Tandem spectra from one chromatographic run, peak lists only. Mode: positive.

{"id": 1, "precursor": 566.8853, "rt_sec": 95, "ions": [[158.9645, 403], [164.9302, 70], [174.0130, 90], [175.0343, 327], [193.0248, 90], [204.0599, 90], [226.9512, 999], [249.0614, 556], [250.1126, 59], [264.1317, 66], [283.1057, 254], [294.9415, 65], [298.1124, 105], [303.1013, 200], [320.0970, 62], [366.1638, 57], [465.2488, 59], [563.2676, 80]]}

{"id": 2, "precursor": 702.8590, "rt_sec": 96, "ions": [[102.0530, 137], [158.9652, 218], [175.0345, 999], [176.0360, 126], [204.0614, 277], [226.9522, 887], [243.0226, 140], [244.1306, 174], [249.0624, 760], [264.1309, 277], [283.1033, 144], [298.1130, 137], [311.0076, 137], [362.9217, 213], [441.2965, 614], [442.1178, 133], [442.2957, 247], [471.2225, 142]]}

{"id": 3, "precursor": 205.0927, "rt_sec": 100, "ions": [[99.0540, 83], [103.0534, 91], [115.0534, 308], [117.0566, 389], [118.0642, 999], [119.0659, 106], [127.0864, 85], [130.0638, 230], [132.0804, 285], [142.0654, 176], [143.0723, 431], [144.0797, 321], [146.0598, 637], [147.0631, 88], [155.0816, 108], [159.0922, 110], [170.0593, 169], [188.0710, 169]]}

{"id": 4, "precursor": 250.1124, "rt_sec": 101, "ions": [[95.0586, 139], [98.0600, 125], [103.0547, 181], [105.0681, 101], [110.0700, 172], [114.0443, 98], [116.0688, 96], [120.0796, 999], [130.0645, 224], [130.0836, 96], [132.1046, 105], [133.0654, 132], [136.0725, 110], [146.0600, 112], [155.1180, 121], [158.0607, 302], [167.1156, 145], [247.1052, 107]]}

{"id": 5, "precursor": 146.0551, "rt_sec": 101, "ions": [[95.0475, 254], [102.0463, 157], [103.0535, 999], [104.0553, 84], [105.0428, 215], [106.0688, 80], [115.0505, 138], [116.0589, 148], [117.0555, 154], [118.0652, 151], [119.0671, 129], [121.0754, 71], [127.0519, 103], [128.0502, 151], [130.0285, 106], [131.0469, 141], [143.0708, 90], [146.0580, 906]]}

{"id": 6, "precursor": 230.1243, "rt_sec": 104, "ions": [[113.0332, 41], [113.1064, 99], [118.0642, 110], [128.0493, 51], [130.0645, 81], [141.1013, 118], [155.0597, 415], [156.0659, 62], [156.0771, 63], [157.0759, 89], [167.0611, 39], [169.0761, 109], [183.0917, 188], [184.0883, 121], [195.0918, 39], [211.1095, 53], [212.1181, 999], [213.1222, 131]]}

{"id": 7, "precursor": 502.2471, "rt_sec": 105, "ions": [[102.0537, 71], [129.0640, 53], [132.1009, 111], [133.0594, 56], [187.1076, 999], [188.1117, 73], [189.0854, 47], [197.1278, 129], [199.0710, 114], [217.0823, 185], [225.1215, 89], [242.1490, 83], [243.1352, 53], [244.0920, 51], [244.1292, 70], [261.1447, 113], [264.1322, 129], [298.1387, 84]]}

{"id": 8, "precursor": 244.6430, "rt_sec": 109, "ions": [[97.9674, 165], [98.0591, 68], [103.0530, 257], [110.0690, 139], [113.1064, 124], [120.0797, 999], [121.0629, 70], [129.0655, 382], [129.1012, 118], [130.0844, 188], [141.1020, 128], [141.9585, 64], [147.1115, 151], [152.1067, 79], [154.0724, 63], [169.1363, 82], [197.1284, 688], [225.1228, 82]]}

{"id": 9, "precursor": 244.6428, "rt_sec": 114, "ions": [[110.0701, 86], [115.0870, 36], [116.0701, 39], [120.0799, 510], [121.0829, 67], [129.0648, 324], [129.1015, 119], [130.0855, 190], [141.0652, 53], [141.1018, 44], [147.1118, 218], [169.1345, 34], [197.1281, 999], [198.1324, 129], [217.1337, 165], [225.1229, 417], [226.1245, 39], [227.1416, 52]]}

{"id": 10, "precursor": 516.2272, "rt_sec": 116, "ions": [[116.0697, 38], [127.0856, 47], [136.0753, 61], [148.0585, 34], [155.0812, 183], [180.0757, 32], [187.1078, 93], [205.0820, 51], [215.1042, 33], [244.1286, 33], [259.1100, 30], [261.1235, 361], [302.1346, 999], [303.1373, 124]]}

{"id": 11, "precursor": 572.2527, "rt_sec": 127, "ions": [[120.0799, 94], [147.0759, 100], [164.1070, 76], [187.1078, 586], [217.1329, 83], [245.1283, 100], [251.1395, 999], [252.1442, 147], [258.1082, 143], [268.0933, 111], [276.1187, 145], [279.1335, 365], [286.1035, 119], [367.1609, 76], [408.1759, 201], [428.2130, 112], [554.2462, 232], [572.2555, 76]]}

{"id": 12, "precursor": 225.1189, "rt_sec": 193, "ions": [[125.0702, 999], [153.1016, 267], [158.0277, 52], [181.0969, 408], [212.0373, 66]]}

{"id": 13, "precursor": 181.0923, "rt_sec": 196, "ions": [[97.0693, 104], [97.9679, 235], [100.0742, 93], [101.0016, 195], [110.0690, 102], [112.1106, 417], [113.0333, 169], [113.9633, 107], [114.0909, 111], [117.0701, 150], [121.0733, 216], [125.0702, 999], [128.0575, 97], [134.9173, 88], [135.0915, 112], [136.0971, 138], [140.1052, 159], [163.0872, 128]]}

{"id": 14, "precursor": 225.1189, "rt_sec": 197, "ions": [[98.0587, 39], [125.0699, 999], [153.0655, 43], [153.1018, 211], [158.0277, 45], [181.0969, 530], [212.0378, 63]]}

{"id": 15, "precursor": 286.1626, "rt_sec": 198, "ions": [[98.0589, 60], [103.0531, 46], [106.0482, 77], [110.0704, 107], [115.0857, 46], [116.0497, 65], [120.0800, 435], [121.0821, 44], [129.1020, 58], [130.0640, 104], [144.0440, 999], [145.0470, 89], [174.0545, 33], [192.0897, 36], [217.1339, 48], [245.1280, 47]]}

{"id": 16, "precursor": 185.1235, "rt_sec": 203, "ions": [[97.0635, 133], [97.9680, 365], [100.9301, 183], [112.1114, 725], [113.0328, 251], [114.0901, 512], [115.0539, 162], [116.0486, 409], [118.0660, 150], [122.0822, 164], [125.0684, 137], [128.0585, 337], [139.0853, 175], [140.1056, 169], [142.0648, 196], [144.0433, 999], [168.0688, 263], [183.0912, 179]]}

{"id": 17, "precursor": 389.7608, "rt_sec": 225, "ions": [[102.0536, 67], [110.0701, 85], [116.0697, 45], [120.0798, 246], [129.1015, 73], [130.0491, 32], [130.0859, 30], [148.0599, 51], [217.1330, 111], [244.1648, 33], [245.1134, 999], [246.1168, 97]]}

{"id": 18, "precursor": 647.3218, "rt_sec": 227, "ions": [[171.1130, 43], [181.0975, 92], [199.1074, 86], [208.1085, 132], [209.0924, 56], [211.1430, 53], [217.1184, 266], [226.1180, 95], [261.1443, 45], [276.1708, 56], [294.1822, 44], [314.1711, 999], [321.1922, 67], [322.1761, 89], [339.2025, 134], [459.2453, 98], [634.3549, 136], [647.3222, 53]]}

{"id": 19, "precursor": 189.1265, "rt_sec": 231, "ions": [[116.0484, 609], [117.0557, 44], [118.0647, 53], [123.0920, 31], [128.0689, 67], [135.0442, 35], [144.0437, 999], [145.0478, 135]]}

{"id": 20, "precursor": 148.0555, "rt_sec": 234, "ions": [[95.0482, 105], [100.0077, 60], [100.9145, 68], [102.0452, 181], [103.0538, 999], [104.0561, 91], [105.0430, 199], [105.0707, 75], [110.0343, 66], [113.0305, 60], [115.0549, 139], [116.0508, 60], [116.9048, 58], [118.0637, 77], [120.0426, 62], [128.0499, 72], [129.0445, 66], [131.0472, 306]]}

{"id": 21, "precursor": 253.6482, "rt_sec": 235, "ions": [[103.0523, 196], [105.0693, 169], [110.0699, 837], [112.0851, 196], [114.0911, 999], [115.0515, 163], [120.0794, 473], [128.1058, 332], [129.1021, 298], [130.0642, 340], [132.0814, 173], [140.0708, 137], [142.0620, 150], [151.0896, 137], [156.0763, 139], [170.0588, 141], [182.0969, 237], [210.1282, 152]]}

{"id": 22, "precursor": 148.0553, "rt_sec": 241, "ions": [[95.0491, 77], [100.9395, 51], [101.0042, 69], [102.0323, 46], [102.0467, 97], [103.0531, 999], [104.0560, 179], [105.0441, 320], [109.0476, 51], [117.0618, 80], [118.0645, 57], [119.0588, 69], [120.0440, 44], [121.0708, 51], [128.0488, 186], [129.0444, 57], [131.0477, 272], [145.0779, 57]]}

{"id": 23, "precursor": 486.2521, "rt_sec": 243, "ions": [[102.0538, 35], [110.0699, 34], [120.0799, 167], [147.0759, 51], [217.1336, 331], [218.1369, 39], [244.1290, 195], [245.1137, 999], [246.1168, 87], [341.1822, 150], [342.1846, 33], [392.1828, 40]]}

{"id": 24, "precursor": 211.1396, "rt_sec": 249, "ions": [[98.0587, 855], [99.0620, 60], [112.0259, 60], [113.0701, 53], [114.0904, 358], [125.0705, 44], [126.0783, 51], [127.0857, 77], [137.0708, 56], [138.1272, 479], [139.1302, 39], [153.0652, 184], [154.0732, 999], [155.0785, 91], [155.1534, 224], [183.1493, 405], [184.1532, 42], [194.1168, 37]]}

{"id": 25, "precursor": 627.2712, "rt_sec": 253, "ions": [[127.0852, 68], [155.0807, 218], [169.0965, 37], [186.1237, 188], [187.0717, 68], [197.1281, 49], [214.1187, 49], [243.1336, 115], [244.1300, 62], [256.1291, 52], [261.1446, 44], [284.1241, 339], [285.1270, 52], [302.1342, 46], [318.1663, 38], [397.2064, 31], [415.2185, 999], [416.2216, 194]]}

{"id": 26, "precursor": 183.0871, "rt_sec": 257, "ions": [[115.0533, 999], [116.0561, 93], [140.0479, 47], [141.0558, 51], [142.0642, 135], [154.0640, 35], [168.0676, 164], [181.0763, 39]]}

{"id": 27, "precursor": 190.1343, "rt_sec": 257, "ions": [[97.9679, 85], [103.0535, 300], [105.0696, 87], [114.0895, 76], [115.0521, 62], [119.0700, 53], [120.0797, 999], [121.0847, 89], [128.0699, 73], [135.0464, 57], [143.0578, 115], [144.0444, 169], [144.1119, 118], [146.0600, 103], [149.1059, 90], [150.0576, 83], [172.1082, 85], [188.0716, 60]]}

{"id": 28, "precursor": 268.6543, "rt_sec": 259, "ions": [[110.0714, 554], [112.0834, 269], [116.0697, 999], [120.0797, 438], [123.0762, 231], [125.0703, 438], [128.1066, 289], [129.1029, 496], [130.0491, 235], [136.0746, 425], [139.0858, 275], [140.0688, 296], [143.1169, 435], [159.0909, 812], [169.1356, 265], [207.1477, 330], [211.1435, 792], [256.1441, 343]]}

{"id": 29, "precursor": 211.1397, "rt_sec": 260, "ions": [[96.0791, 42], [98.0588, 884], [99.0624, 43], [110.0587, 118], [114.0904, 999], [115.0941, 62], [127.0858, 114], [137.0704, 45], [138.1268, 579], [139.1303, 62], [153.0653, 103], [154.0732, 453], [155.0768, 49], [155.1540, 90], [166.1225, 114], [183.1489, 285], [194.1174, 52], [195.0901, 36]]}

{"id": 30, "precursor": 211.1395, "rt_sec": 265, "ions": [[96.0799, 30], [98.0589, 999], [99.0624, 55], [110.0588, 60], [114.0903, 563], [115.0936, 34], [125.0705, 32], [127.0858, 91], [138.1270, 460], [139.1300, 49], [153.0651, 79], [154.0731, 305], [155.1537, 97], [166.1227, 34], [167.1537, 39], [183.1492, 233], [194.1179, 41]]}

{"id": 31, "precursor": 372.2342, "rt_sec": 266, "ions": [[112.0856, 21], [115.0851, 16], [126.1022, 36], [130.0644, 11], [159.0918, 62], [188.0702, 66], [205.0969, 31], [223.1577, 19], [230.1658, 17], [256.1957, 14], [270.1924, 17], [279.1976, 344], [279.6990, 96], [280.2010, 19], [342.7132, 20], [355.2118, 14], [363.7243, 19], [372.2375, 999]]}

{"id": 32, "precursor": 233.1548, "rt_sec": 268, "ions": [[103.0538, 44], [116.0684, 53], [120.0803, 44], [127.0852, 78], [129.1017, 71], [130.0663, 51], [132.1005, 176], [138.0894, 68], [155.1180, 119], [159.0915, 109], [175.1193, 46], [177.1391, 59], [183.1129, 999], [184.1158, 126], [185.1162, 41], [220.1443, 208], [231.1140, 71], [231.1685, 44]]}

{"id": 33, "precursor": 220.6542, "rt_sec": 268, "ions": [[104.0508, 301], [105.0674, 367], [106.0498, 275], [109.0758, 245], [111.0908, 347], [120.0799, 377], [130.0655, 510], [131.0953, 265], [134.0609, 260], [134.0937, 285], [134.9558, 484], [144.0784, 240], [150.0603, 357], [177.1390, 566], [186.0752, 255], [188.0693, 240], [191.0847, 999], [192.0901, 464]]}

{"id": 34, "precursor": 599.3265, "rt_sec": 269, "ions": [[116.0695, 91], [120.0794, 40], [141.1023, 52], [181.0968, 62], [183.1245, 83], [183.1495, 149], [211.1445, 131], [215.1380, 40], [217.1192, 85], [223.1191, 78], [244.1300, 43], [312.1924, 131], [320.1707, 61], [372.2390, 62], [427.2556, 90], [439.2439, 92], [502.2782, 43], [599.3296, 999]]}

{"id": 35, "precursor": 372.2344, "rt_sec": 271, "ions": [[116.0693, 21], [126.1016, 38], [129.1022, 21], [130.0493, 20], [159.0911, 60], [183.1480, 18], [188.0707, 55], [205.0966, 27], [211.1440, 20], [223.1567, 25], [225.1713, 22], [270.1920, 29], [279.1978, 340], [279.6997, 98], [342.7135, 23], [356.1126, 18], [363.7253, 22], [372.2379, 999]]}

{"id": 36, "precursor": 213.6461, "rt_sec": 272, "ions": [[98.0586, 494], [105.0709, 32], [110.0579, 45], [113.0478, 30], [114.0908, 317], [115.0960, 37], [120.0789, 60], [127.0853, 79], [128.0876, 41], [138.1267, 175], [140.1422, 42], [154.0733, 61], [155.1543, 42], [168.1012, 42], [183.1488, 214], [194.1188, 45], [209.1281, 35], [211.1441, 999]]}

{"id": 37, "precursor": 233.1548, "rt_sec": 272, "ions": [[102.0904, 210], [110.0679, 178], [118.0855, 384], [120.0800, 366], [129.1004, 483], [130.0646, 395], [132.1019, 999], [133.1040, 185], [159.0904, 299], [181.0991, 185], [183.1129, 316], [184.1095, 178], [185.1646, 533], [186.0966, 231], [191.1192, 195], [195.1502, 203], [220.1428, 228], [231.1698, 864]]}

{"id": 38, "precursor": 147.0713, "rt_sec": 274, "ions": [[95.0585, 47], [98.0941, 42], [102.0506, 59], [102.9282, 47], [103.0526, 999], [104.0548, 154], [105.0429, 235], [106.0483, 58], [115.0525, 54], [117.0566, 135], [118.0633, 151], [119.8958, 42], [128.0477, 102], [129.0627, 49], [131.0475, 203], [143.0713, 52], [144.0464, 58], [144.0795, 103]]}

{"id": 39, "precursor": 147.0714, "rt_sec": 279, "ions": [[100.1109, 54], [102.0464, 103], [103.0527, 999], [105.0424, 150], [105.0696, 47], [110.0346, 52], [115.0531, 49], [115.9744, 67], [116.0497, 54], [117.0548, 58], [128.0488, 181], [129.0697, 54], [130.0653, 101], [131.0491, 148], [134.9191, 47], [143.0682, 60], [144.0494, 65], [144.0756, 92]]}

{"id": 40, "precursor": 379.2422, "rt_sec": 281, "ions": [[112.0861, 15], [126.1020, 27], [159.0916, 44], [188.0707, 59], [205.0968, 20], [230.1649, 33], [239.1864, 14], [253.1659, 12], [256.2132, 15], [263.2031, 13], [284.2082, 12], [286.2057, 281], [286.7071, 82], [287.2081, 14], [301.2346, 10], [349.7217, 15], [370.7317, 15], [379.2451, 999]]}

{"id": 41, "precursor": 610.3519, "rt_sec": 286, "ions": [[169.1334, 178], [183.1492, 306], [197.1280, 402], [211.1442, 357], [212.1028, 374], [213.1234, 625], [217.1332, 201], [229.1544, 999], [245.1134, 835], [296.1970, 344], [325.1867, 269], [383.2288, 171], [395.2651, 208], [440.2510, 191], [489.2341, 158], [553.3346, 661], [554.3370, 206], [555.3150, 145]]}

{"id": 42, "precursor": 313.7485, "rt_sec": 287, "ions": [[114.0905, 951], [115.0931, 82], [120.0801, 33], [142.0857, 999], [143.0889, 85], [150.1294, 90], [171.1485, 82], [185.1650, 220], [188.1755, 285], [196.1329, 79], [213.1597, 488], [214.1629, 57], [220.1684, 84], [227.1754, 65], [301.2600, 115], [313.7525, 155]]}

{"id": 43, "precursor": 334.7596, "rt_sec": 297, "ions": [[100.0744, 46], [114.0904, 999], [115.0938, 56], [131.1284, 49], [142.0857, 829], [143.0889, 58], [185.1647, 408], [186.1680, 42], [213.1606, 485], [214.1638, 51], [230.1975, 170], [326.2451, 444], [327.2483, 79], [334.7630, 158]]}

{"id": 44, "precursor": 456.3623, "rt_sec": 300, "ions": [[98.0590, 160], [116.0695, 33], [120.0793, 41], [126.0544, 161], [169.1336, 557], [170.1368, 48], [195.1126, 52], [197.1285, 520], [198.1315, 57], [229.1549, 38], [263.1387, 876], [264.1419, 109], [360.1917, 999], [361.1947, 178]]}

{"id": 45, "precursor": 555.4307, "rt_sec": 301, "ions": [[126.0543, 49], [155.1180, 41], [183.1130, 38], [195.1130, 31], [200.1393, 259], [215.1393, 60], [228.1341, 77], [229.1546, 685], [230.1579, 79], [325.1871, 48], [326.2070, 999], [327.2104, 166], [553.3344, 39]]}

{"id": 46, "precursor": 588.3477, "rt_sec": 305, "ions": [[120.0797, 81], [183.1490, 60], [199.1075, 264], [211.1447, 63], [217.1336, 273], [218.1367, 36], [227.1026, 417], [228.1054, 59], [229.1185, 185], [229.1545, 36], [245.1281, 168], [247.1288, 83], [326.1722, 39], [326.2067, 45], [344.1815, 999], [345.1846, 166], [378.1644, 39], [491.2502, 69]]}

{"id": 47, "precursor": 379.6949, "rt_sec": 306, "ions": [[103.0532, 46], [116.0697, 52], [120.0800, 790], [121.0833, 87], [183.1495, 42], [217.1330, 106], [229.1546, 999], [230.1579, 140], [245.1277, 56], [376.2235, 30]]}

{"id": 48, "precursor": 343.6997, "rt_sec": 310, "ions": [[112.0857, 184], [114.0905, 394], [120.0802, 95], [140.1426, 253], [142.0929, 222], [155.0811, 76], [156.0951, 113], [169.1085, 137], [185.1650, 170], [197.1036, 137], [213.1600, 196], [214.1301, 442], [227.1845, 77], [229.1548, 999], [230.1578, 135], [244.2130, 98], [311.1828, 98], [326.2443, 173]]}

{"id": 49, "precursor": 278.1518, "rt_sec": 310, "ions": [[98.0223, 102], [132.0109, 119], [132.0734, 111], [141.1020, 205], [149.0994, 277], [155.1168, 137], [166.0873, 97], [192.0940, 318], [194.1157, 113], [200.1396, 423], [203.0858, 220], [205.1006, 173], [220.0886, 999], [221.0930, 100], [228.1347, 201], [233.0379, 210], [235.1115, 124], [263.1385, 134]]}

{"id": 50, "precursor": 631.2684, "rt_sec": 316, "ions": [[116.0704, 370], [147.0757, 258], [150.0656, 220], [183.1491, 530], [184.0753, 453], [211.1441, 533], [229.0973, 999], [229.1548, 328], [235.1551, 253], [244.1293, 168], [258.1094, 220], [263.1481, 239], [276.1195, 214], [307.1398, 305], [326.2075, 502], [341.1822, 183], [485.2028, 158], [517.2733, 174]]}

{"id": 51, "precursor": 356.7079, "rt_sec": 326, "ions": [[116.0703, 125], [120.0799, 110], [155.1046, 531], [160.0213, 348], [169.1030, 161], [181.0966, 112], [183.1231, 134], [208.0631, 119], [229.1546, 975], [230.1574, 157], [239.0274, 887], [240.1454, 397], [241.0426, 675], [267.0227, 366], [296.0499, 161], [314.0595, 180], [342.0547, 999], [343.0570, 139]]}

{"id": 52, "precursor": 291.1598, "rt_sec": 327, "ions": [[103.0542, 201], [110.0701, 359], [116.0698, 320], [120.0426, 219], [120.0802, 367], [122.0592, 316], [129.1011, 999], [130.0639, 413], [131.0465, 251], [144.0434, 392], [158.0632, 305], [158.0897, 190], [164.0338, 410], [174.0545, 216], [211.1454, 582], [219.0760, 550], [256.0980, 226], [288.1696, 201]]}

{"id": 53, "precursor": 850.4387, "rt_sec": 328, "ions": [[116.0692, 273], [211.1434, 336], [217.1320, 242], [229.0956, 261], [229.1541, 999], [230.1143, 240], [244.1304, 295], [245.1294, 265], [257.1290, 500], [258.1339, 240], [326.2062, 392], [327.2108, 302], [341.1819, 338], [342.0506, 236], [360.1906, 681], [523.2142, 273], [848.4169, 297], [850.4377, 498]]}

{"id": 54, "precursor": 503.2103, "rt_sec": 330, "ions": [[130.0645, 93], [159.0921, 30], [183.0920, 102], [184.0757, 474], [185.0793, 61], [188.0708, 60], [229.0973, 999], [230.1004, 126], [257.0921, 31], [283.1444, 40], [503.2130, 44]]}

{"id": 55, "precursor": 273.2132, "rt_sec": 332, "ions": [[103.0535, 594], [105.0682, 670], [108.0541, 386], [112.1102, 493], [120.0794, 740], [129.1026, 740], [130.0850, 999], [133.9479, 322], [144.0779, 455], [156.0791, 468], [157.0628, 417], [163.0607, 360], [171.0768, 329], [187.1245, 329], [194.9892, 367], [197.1257, 341], [212.1432, 405], [231.1250, 797]]}

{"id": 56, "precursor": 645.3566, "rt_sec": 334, "ions": [[116.0693, 198], [120.0797, 110], [127.0859, 99], [155.0810, 211], [159.1150, 94], [183.1492, 306], [187.1078, 149], [211.1435, 263], [217.1333, 162], [229.1541, 566], [244.1288, 144], [263.1396, 346], [317.1601, 98], [326.2063, 197], [341.1786, 98], [360.1913, 999], [361.1948, 178], [521.7639, 147]]}

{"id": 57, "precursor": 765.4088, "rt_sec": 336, "ions": [[147.0758, 55], [155.0804, 92], [183.1490, 87], [195.1120, 60], [211.1442, 90], [229.1545, 390], [248.1235, 148], [280.2014, 48], [308.1613, 82], [308.1959, 170], [312.1915, 42], [409.2436, 156], [458.2588, 85], [530.2980, 93], [531.2999, 47], [555.3131, 999], [556.3158, 303], [557.3196, 64]]}

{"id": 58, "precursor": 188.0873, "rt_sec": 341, "ions": [[97.9675, 78], [98.0601, 159], [100.0745, 999], [101.0779, 42], [105.0681, 43], [110.0589, 594], [111.0432, 567], [111.0632, 117], [112.0462, 41], [118.0628, 44], [126.1028, 53], [128.0700, 979], [129.0519, 35], [130.0846, 84], [144.1121, 278], [146.0809, 80], [170.0821, 61], [172.1083, 42]]}

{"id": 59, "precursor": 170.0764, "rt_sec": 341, "ions": [[98.0592, 140], [99.0663, 105], [100.0745, 999], [101.0777, 133], [103.0534, 68], [104.9931, 72], [109.0512, 84], [110.0590, 779], [111.0443, 364], [120.0798, 107], [122.0587, 75], [126.0543, 39], [127.0394, 38], [128.0483, 189], [128.0686, 327], [129.0467, 38], [132.0440, 276], [146.0582, 66]]}

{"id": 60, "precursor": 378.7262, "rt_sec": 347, "ions": [[116.0694, 112], [120.0797, 175], [130.0648, 34], [141.1011, 38], [159.0911, 74], [166.0856, 55], [170.0930, 27], [188.0699, 79], [205.0968, 29], [211.1068, 89], [220.1428, 64], [229.1492, 190], [231.0773, 32], [233.1654, 80], [256.1648, 33], [285.6900, 338], [286.1917, 105], [378.7289, 999]]}

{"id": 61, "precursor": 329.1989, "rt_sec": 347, "ions": [[116.0694, 73], [120.0799, 727], [126.0538, 65], [128.0694, 83], [166.0863, 286], [169.1329, 170], [171.1488, 790], [172.1521, 81], [184.1389, 406], [197.1284, 278], [198.1345, 66], [199.1440, 999], [200.1472, 142], [263.1385, 390], [280.2021, 117], [296.1975, 240], [298.2124, 403], [324.1907, 101]]}

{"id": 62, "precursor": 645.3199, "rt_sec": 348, "ions": [[115.0868, 49], [116.0699, 160], [120.0809, 47], [155.0800, 63], [159.0910, 50], [183.1488, 50], [211.1420, 62], [217.1334, 259], [229.1546, 999], [230.1577, 126], [245.1291, 61], [255.1138, 70], [263.1381, 43], [270.1093, 150], [326.2068, 79], [389.1803, 174], [417.1779, 146], [645.3286, 139]]}

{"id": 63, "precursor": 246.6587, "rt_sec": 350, "ions": [[98.0596, 359], [105.0513, 146], [105.0686, 251], [115.0023, 135], [118.0666, 153], [120.0455, 195], [120.0800, 860], [121.0836, 198], [132.0424, 172], [137.0692, 150], [142.0763, 127], [148.0388, 999], [153.1363, 135], [154.0734, 674], [189.1348, 172], [198.1025, 206], [201.0663, 213], [232.1295, 142]]}

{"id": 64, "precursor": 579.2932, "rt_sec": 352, "ions": [[116.0698, 105], [226.1552, 88], [229.1542, 999], [230.1587, 111], [254.1486, 71], [326.2071, 713], [327.2104, 155], [370.2020, 75], [388.2117, 146], [435.2963, 107], [435.7959, 68], [440.2493, 105], [570.7828, 148], [571.2840, 84], [575.2765, 69], [576.2763, 93], [577.2937, 82], [579.2982, 99]]}

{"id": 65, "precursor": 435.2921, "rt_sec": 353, "ions": [[116.0699, 92], [143.1169, 780], [144.1210, 88], [171.1131, 616], [185.1647, 207], [213.1603, 233], [257.1613, 117], [258.1454, 156], [270.1823, 208], [275.1712, 187], [312.2270, 140], [320.2367, 157], [355.2718, 82], [388.2548, 230], [413.2763, 976], [413.7782, 428], [414.2803, 146], [435.2948, 999]]}

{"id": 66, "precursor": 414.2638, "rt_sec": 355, "ions": [[105.0686, 256], [109.0634, 279], [110.0702, 268], [116.0695, 703], [119.0844, 343], [120.0792, 411], [130.0639, 256], [146.0588, 319], [149.0231, 723], [159.0915, 299], [169.0994, 357], [188.0704, 569], [195.1161, 285], [197.1296, 263], [205.0975, 261], [321.2269, 696], [321.7264, 265], [414.2664, 999]]}

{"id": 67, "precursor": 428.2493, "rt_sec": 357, "ions": [[169.1335, 136], [171.1125, 138], [197.1286, 263], [199.1076, 223], [263.1390, 999], [264.1429, 136], [280.1659, 96], [296.1963, 262], [297.1868, 589], [297.6880, 187], [298.1762, 549], [299.1787, 90], [360.1917, 623], [361.1947, 107], [369.2492, 130], [395.2647, 127], [397.2442, 647], [398.2473, 142]]}

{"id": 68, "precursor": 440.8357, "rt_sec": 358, "ions": [[114.0902, 76], [116.0699, 157], [142.0854, 155], [171.1122, 66], [185.1644, 234], [213.1599, 358], [229.1540, 55], [326.2433, 999], [327.2468, 163], [334.7616, 97], [360.1919, 90], [382.1736, 55], [388.7192, 215], [389.2206, 99], [418.2206, 64], [439.2430, 255], [439.3275, 76], [440.8392, 76]]}

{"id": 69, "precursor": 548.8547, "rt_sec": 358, "ions": [[116.0698, 114], [147.1122, 102], [185.1282, 106], [186.0888, 50], [197.1289, 70], [213.1588, 59], [229.1546, 257], [239.1745, 61], [242.1487, 66], [258.1430, 55], [275.1698, 69], [299.1738, 70], [312.1899, 49], [326.2068, 93], [388.2546, 174], [487.3237, 51], [492.8183, 55], [548.8585, 999]]}

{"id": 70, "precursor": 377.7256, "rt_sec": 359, "ions": [[116.0697, 159], [120.0796, 75], [126.0548, 105], [169.1331, 584], [170.0610, 79], [184.1388, 275], [197.1283, 999], [198.1334, 101], [229.1546, 256], [247.1644, 83], [263.1386, 619], [294.1807, 129], [295.1873, 94], [296.1962, 929], [297.1998, 156], [360.1924, 271], [361.1937, 74], [367.2717, 181]]}

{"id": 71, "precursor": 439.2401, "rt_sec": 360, "ions": [[114.0902, 134], [116.0697, 426], [142.0859, 187], [171.1121, 162], [185.1634, 267], [213.1591, 418], [214.1629, 109], [229.1532, 146], [263.1384, 136], [326.2432, 999], [327.2458, 156], [360.1906, 199], [382.1741, 137], [388.7206, 608], [389.2236, 176], [417.2264, 124], [418.2189, 154], [439.2425, 895]]}

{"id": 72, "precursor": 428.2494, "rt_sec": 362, "ions": [[169.1331, 96], [171.1131, 126], [197.1286, 168], [199.1075, 231], [263.1389, 999], [264.1422, 158], [296.1968, 205], [297.1866, 735], [297.6880, 270], [298.1770, 482], [345.7129, 141], [360.1915, 669], [361.1944, 136], [369.2492, 114], [395.2644, 143], [397.2440, 617], [398.2484, 130], [428.2517, 115]]}

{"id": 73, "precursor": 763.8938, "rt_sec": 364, "ions": [[116.0704, 33], [147.0768, 81], [229.1561, 40], [244.1293, 999], [245.1311, 113], [263.1405, 49], [326.2073, 116], [357.2143, 36], [360.1910, 64], [365.2199, 40], [656.3227, 79], [657.3268, 36], [763.9008, 35]]}

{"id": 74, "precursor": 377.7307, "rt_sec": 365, "ions": [[116.0697, 298], [120.0800, 164], [143.1170, 138], [169.1333, 359], [170.0583, 175], [176.1301, 132], [183.0596, 286], [197.1293, 545], [225.1706, 171], [229.1543, 999], [263.1382, 431], [282.1942, 180], [294.1805, 145], [296.1969, 633], [359.1048, 125], [360.1934, 156], [367.2693, 207], [376.1334, 164]]}

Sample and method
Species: Photorhabdus or Xenorhabdus
Acquired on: impact
Preparation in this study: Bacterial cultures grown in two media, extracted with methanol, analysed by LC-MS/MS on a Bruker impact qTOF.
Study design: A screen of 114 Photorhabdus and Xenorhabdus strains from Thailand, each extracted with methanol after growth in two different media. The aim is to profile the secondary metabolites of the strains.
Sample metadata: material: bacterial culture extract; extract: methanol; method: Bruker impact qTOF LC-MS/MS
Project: PhotoXeno Thai screen
Keywords: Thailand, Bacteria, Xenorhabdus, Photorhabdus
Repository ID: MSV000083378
